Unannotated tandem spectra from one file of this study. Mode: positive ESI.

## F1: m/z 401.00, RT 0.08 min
153.971;42,
164.991;53,
165.979;59,
200.973;999,
283.020;100,
301.050;52

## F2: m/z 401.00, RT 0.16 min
153.972;45,
164.996;54,
165.990;59,
182.998;42,
200.982;999,
283.044;100,
301.076;44

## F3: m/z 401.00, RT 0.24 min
153.990;46,
164.978;55,
165.979;54,
200.951;999,
283.026;102,
301.058;41

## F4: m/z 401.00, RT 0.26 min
154.015;43,
165.019;53,
166.005;52,
200.997;999,
283.062;101

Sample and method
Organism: Xenorhabdus nematophila
Instrument: LTQ Velos
Method: LTQ Velos LC-MS/MS
Data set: desferrioxamine Xenorhabdus
